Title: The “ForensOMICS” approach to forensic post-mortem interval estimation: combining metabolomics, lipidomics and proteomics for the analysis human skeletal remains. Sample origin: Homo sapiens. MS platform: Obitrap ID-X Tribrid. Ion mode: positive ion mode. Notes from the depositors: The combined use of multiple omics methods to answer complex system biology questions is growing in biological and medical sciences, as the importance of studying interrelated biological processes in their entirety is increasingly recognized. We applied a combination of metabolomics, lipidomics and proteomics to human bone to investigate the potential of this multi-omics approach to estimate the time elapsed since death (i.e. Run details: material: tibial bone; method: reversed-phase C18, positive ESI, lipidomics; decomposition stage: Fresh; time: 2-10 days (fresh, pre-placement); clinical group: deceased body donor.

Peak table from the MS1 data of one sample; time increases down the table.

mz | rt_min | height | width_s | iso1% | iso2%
957.769 | 9.27 | 1.3e6 | 13 | - | -
863.719 | 9.27 | 1.0e6 | 13 | - | -
873.681 | 9.27 | 1.0e6 | 16 | - | -
845.718 | 9.27 | 8.2e5 | 15 | - | -
900.779 | 9.27 | 7.5e5 | 3 | - | -
690.998 | 9.27 | 6.6e5 | 16 | - | -
727.631 | 9.27 | 5.8e5 | 8 | - | -
834.683 | 9.28 | 3.5e6 | 14 | 57 | -
802.657 | 9.28 | 2.5e6 | 6 | 61 | -
870.732 | 9.28 | 2.1e6 | 17 | 88 | -
830.689 | 9.30 | 4.0e6 | 8 | 60 | -
859.722 | 9.30 | 1.4e6 | 10 | - | -
509.700 | 9.30 | 1.1e6 | 2 | - | -
578.588 | 9.30 | 1.0e6 | 5 | - | -
519.044 | 9.30 | 8.3e5 | 7 | - | -
616.961 | 9.30 | 7.5e5 | 6 | - | -
469.395 | 9.30 | 7.3e5 | 6 | - | -
549.064 | 9.30 | 5.8e5 | 5 | - | -
594.584 | 9.31 | 2.5e6 | 5 | 45 | -
916.725 | 9.31 | 2.1e6 | 15 | - | -
754.620 | 9.31 | 1.8e6 | 5 | 76 | -
814.665 | 9.31 | 5.7e5 | 7 | - | -
993.817 | 9.32 | 2.2e6 | 12 | - | -
961.828 | 9.32 | 1.4e6 | 17 | - | -
858.719 | 9.33 | 2.9e6 | 10 | - | -
862.715 | 9.33 | 2.0e6 | 15 | - | -
858.604 | 9.33 | 1.6e6 | 29 | - | -
576.573 | 9.33 | 1.2e6 | 5 | - | -
775.487 | 9.33 | 1.1e6 | 9 | 70 | -
753.975 | 9.33 | 9.2e5 | 25 | - | -
877.667 | 9.33 | 8.8e5 | 26 | - | -
735.025 | 9.33 | 8.4e5 | 15 | - | -
1022.825 | 9.33 | 8.2e5 | 15 | 78 | -
888.615 | 9.33 | 7.3e5 | 7 | - | -
787.645 | 9.33 | 7.0e5 | 10 | - | -
889.739 | 9.33 | 6.2e5 | 6 | - | -
900.730 | 9.34 | 3.7e6 | 17 | 72 | -
879.614 | 9.34 | 2.8e6 | 15 | 45 | -
866.100 | 9.34 | 1.6e6 | 11 | - | -
628.605 | 9.34 | 1.3e6 | 4 | 51 | -
917.727 | 9.34 | 1.2e6 | 15 | - | -
967.666 | 9.34 | 9.0e5 | 4 | - | -
598.087 | 9.34 | 8.8e5 | 7 | - | -
770.652 | 9.34 | 8.5e5 | 5 | 67 | -
622.443 | 9.34 | 7.9e5 | 3 | - | -
813.663 | 9.34 | 7.8e5 | 10 | - | -
513.421 | 9.34 | 7.1e5 | 60 | - | -
820.014 | 9.34 | 7.0e5 | 7 | - | -
621.395 | 9.35 | 8.1e5 | 16 | - | -
1018.829 | 9.35 | 6.3e5 | 13 | - | -
1002.833 | 9.36 | 8.6e5 | 17 | - | -
859.105 | 9.36 | 7.0e5 | 3 | - | -
757.597 | 9.37 | 7.3e5 | 11 | - | -
620.599 | 9.38 | 2.3e6 | 6 | 43 | -
926.746 | 9.38 | 2.2e6 | 14 | - | -
597.753 | 9.38 | 6.7e5 | 4 | - | -
602.589 | 9.38 | 6.4e5 | 5 | - | -
856.707 | 9.39 | 1.2e6 | 11 | - | -
829.655 | 9.39 | 1.2e6 | 10 | - | -
783.613 | 9.39 | 8.4e5 | 9 | - | -
583.412 | 9.40 | 8.2e5 | 9 | - | -
884.739 | 9.41 | 1.2e6 | 6 | - | -
554.061 | 9.41 | 8.0e5 | 22 | - | -
755.624 | 9.41 | 6.9e5 | 4 | - | -
959.754 | 9.42 | 1.1e6 | 10 | - | -
607.766 | 9.42 | 9.1e5 | 7 | - | -
519.379 | 9.42 | 9.0e5 | 22 | - | -
968.757 | 9.42 | 5.5e5 | 9 | - | -
622.441 | 9.43 | 6.9e5 | 4 | - | -
788.650 | 9.43 | 6.3e5 | 4 | - | -
954.797 | 9.44 | 4.0e6 | 5 | 54 | -
888.734 | 9.44 | 1.2e6 | 16 | - | -
910.126 | 9.44 | 8.6e5 | 22 | - | -
601.473 | 9.44 | 8.3e5 | 8 | - | -
628.501 | 9.44 | 7.9e5 | 23 | - | -
819.513 | 9.44 | 7.6e5 | 12 | 75 | -
783.692 | 9.44 | 6.3e5 | 10 | - | -
854.743 | 9.44 | 2.6e6 | 10 | 59 | -
982.826 | 9.44 | 2.2e6 | 13 | 58 | -
563.405 | 9.44 | 2.2e6 | 7 | - | -
855.670 | 9.44 | 2.1e6 | 11 | - | -
827.716 | 9.44 | 1.8e6 | 9 | - | -
527.436 | 9.44 | 1.5e6 | 15 | - | -
1007.833 | 9.44 | 1.2e6 | 25 | - | -
508.328 | 9.44 | 9.5e5 | 8 | - | -
524.711 | 9.44 | 8.8e5 | 7 | - | -
469.363 | 9.44 | 8.6e5 | 5 | - | -
775.645 | 9.44 | 8.3e5 | 5 | - | -
624.959 | 9.44 | 7.6e5 | 5 | - | -
380.339 | 9.44 | 7.5e5 | 4 | - | -
596.511 | 9.44 | 7.4e5 | 15 | - | -
467.375 | 9.44 | 7.4e5 | 9 | - | -
813.661 | 9.44 | 7.3e5 | 12 | - | -
810.716 | 9.44 | 7.1e5 | 8 | - | -
469.395 | 9.44 | 7.1e5 | 5 | - | -
757.038 | 9.44 | 7.1e5 | 22 | - | -
439.384 | 9.44 | 6.8e5 | 12 | - | -
564.361 | 9.44 | 5.8e5 | 7 | - | -
612.429 | 9.44 | 5.6e5 | 10 | - | -
636.782 | 9.45 | 1.1e6 | 5 | - | -
539.051 | 9.46 | 1.0e6 | 16 | - | -
668.985 | 9.46 | 8.2e5 | 4 | - | -
599.381 | 9.46 | 7.7e5 | 6 | - | -
552.354 | 9.46 | 6.8e5 | 14 | - | -
598.088 | 9.46 | 6.8e5 | 9 | - | -
883.701 | 9.47 | 2.9e6 | 21 | 51 | -
844.087 | 9.47 | 1.9e6 | 4 | - | -
713.012 | 9.47 | 8.7e5 | 9 | - | -
523.003 | 9.47 | 8.2e5 | 11 | - | -
729.594 | 9.47 | 7.1e5 | 7 | - | -
909.625 | 9.47 | 6.1e5 | 8 | - | -
994.753 | 9.47 | 5.8e5 | 6 | - | -
797.628 | 9.48 | 4.0e6 | 10 | - | -
772.616 | 9.48 | 4.0e6 | 10 | 42 | -
822.713 | 9.48 | 3.8e6 | 10 | 26 | -
769.672 | 9.48 | 2.9e6 | 11 | - | -
493.391 | 9.48 | 1.5e6 | 9 | - | -
986.769 | 9.48 | 1.3e6 | 24 | - | -
985.770 | 9.48 | 1.2e6 | 13 | - | -
856.672 | 9.48 | 1.2e6 | 11 | - | -
745.594 | 9.48 | 9.1e5 | 14 | - | -
797.500 | 9.48 | 8.4e5 | 10 | 69 | -
665.923 | 9.48 | 8.2e5 | 13 | - | -
584.475 | 9.48 | 7.8e5 | 15 | - | -
731.963 | 9.48 | 7.4e5 | 12 | - | -
888.616 | 9.48 | 7.3e5 | 6 | - | -
779.051 | 9.48 | 7.0e5 | 5 | - | -
823.643 | 9.48 | 7.0e5 | 5 | - | -
773.668 | 9.48 | 7.0e5 | 12 | - | -
584.439 | 9.48 | 6.6e5 | 35 | - | -
612.506 | 9.48 | 5.9e5 | 10 | - | -
828.723 | 9.48 | 5.8e5 | 9 | - | -
363.312 | 9.48 | 5.6e5 | 26 | - | -
811.687 | 9.49 | 1.5e6 | 5 | - | -
776.575 | 9.49 | 8.5e5 | 29 | - | -
654.569 | 9.49 | 8.4e5 | 5 | - | -
799.639 | 9.49 | 7.4e5 | 11 | - | -
832.242 | 9.51 | 5.6e5 | 3 | - | -
841.692 | 9.52 | 8.0e5 | 6 | - | -
946.657 | 9.52 | 5.7e5 | 4 | - | -
881.686 | 9.53 | 2.7e6 | 13 | 60 | -
1006.830 | 9.53 | 1.9e6 | 24 | - | -
943.759 | 9.53 | 1.1e6 | 16 | - | -
787.646 | 9.53 | 9.9e5 | 11 | 36 | -
837.093 | 9.53 | 7.1e5 | 15 | - | -
1034.861 | 9.53 | 6.8e5 | 34 | - | -
913.793 | 9.53 | 6.3e5 | 6 | - | -
939.808 | 9.54 | 2.8e6 | 14 | - | -
970.773 | 9.54 | 2.7e6 | 24 | - | -
798.632 | 9.54 | 2.2e6 | 9 | - | -
974.752 | 9.54 | 8.9e5 | 3 | 75 | -
999.807 | 9.54 | 8.9e5 | 37 | - | -
594.949 | 9.55 | 5.6e5 | 8 | - | -
597.753 | 9.56 | 7.3e5 | 14 | - | -
816.676 | 9.57 | 6.0e5 | 2 | - | -
680.584 | 9.58 | 7.3e5 | 9 | - | -
593.600 | 9.59 | 6.9e5 | 4 | - | -
775.988 | 9.59 | 6.8e5 | 6 | - | -
646.973 | 9.59 | 6.0e5 | 13 | - | -
931.638 | 9.59 | 5.9e5 | 5 | 103 | -
622.442 | 9.59 | 5.8e5 | 7 | - | -
907.701 | 9.60 | 3.3e6 | 9 | 43 | -
634.615 | 9.60 | 8.1e5 | 11 | - | -
739.629 | 9.60 | 6.1e5 | 9 | - | -
483.880 | 9.60 | 5.9e5 | 12 | - | -
992.849 | 9.61 | 3.1e6 | 13 | 67 | -
1140.821 | 9.61 | 2.1e6 | 7 | - | -
799.684 | 9.61 | 2.1e6 | 13 | 53 | -
912.737 | 9.61 | 1.7e6 | 5 | - | -
798.682 | 9.61 | 1.7e6 | 13 | - | -
998.804 | 9.61 | 1.5e6 | 24 | - | -
1016.814 | 9.61 | 1.3e6 | 30 | - | -
909.625 | 9.61 | 1.1e6 | 7 | - | -
524.376 | 9.61 | 9.8e5 | 5 | - | -
1126.833 | 9.61 | 9.2e5 | 14 | - | -
994.751 | 9.61 | 9.0e5 | 8 | - | -
940.817 | 9.61 | 8.8e5 | 13 | - | -
967.667 | 9.61 | 8.7e5 | 6 | 45 | -
870.730 | 9.61 | 8.4e5 | 14 | - | -
866.601 | 9.61 | 7.8e5 | 3 | - | -
549.064 | 9.61 | 7.0e5 | 39 | - | -
703.541 | 9.61 | 7.0e5 | 17 | - | -
491.878 | 9.61 | 6.9e5 | 25 | - | -
469.395 | 9.61 | 6.7e5 | 6 | - | -
645.499 | 9.61 | 6.5e5 | 22 | - | -
919.782 | 9.61 | 6.2e5 | 4 | - | -
1000.818 | 9.62 | 1.3e6 | 37 | - | -
866.696 | 9.62 | 5.6e5 | 13 | - | -
789.661 | 9.63 | 7.0e5 | 7 | - | -
837.687 | 9.64 | 2.1e6 | 5 | - | -
738.626 | 9.64 | 1.0e6 | 10 | - | -
756.672 | 9.64 | 6.7e5 | 4 | - | -
557.446 | 9.64 | 6.1e5 | 4 | - | -
608.599 | 9.65 | 8.4e5 | 3 | - | -
729.594 | 9.65 | 5.9e5 | 7 | - | -
969.818 | 9.65 | 1.5e6 | 15 | - | -
839.676 | 9.65 | 6.8e5 | 18 | - | -
969.773 | 9.67 | 1.7e6 | 11 | - | -
839.718 | 9.67 | 1.5e6 | 10 | 43 | -
880.617 | 9.67 | 1.4e6 | 7 | - | -
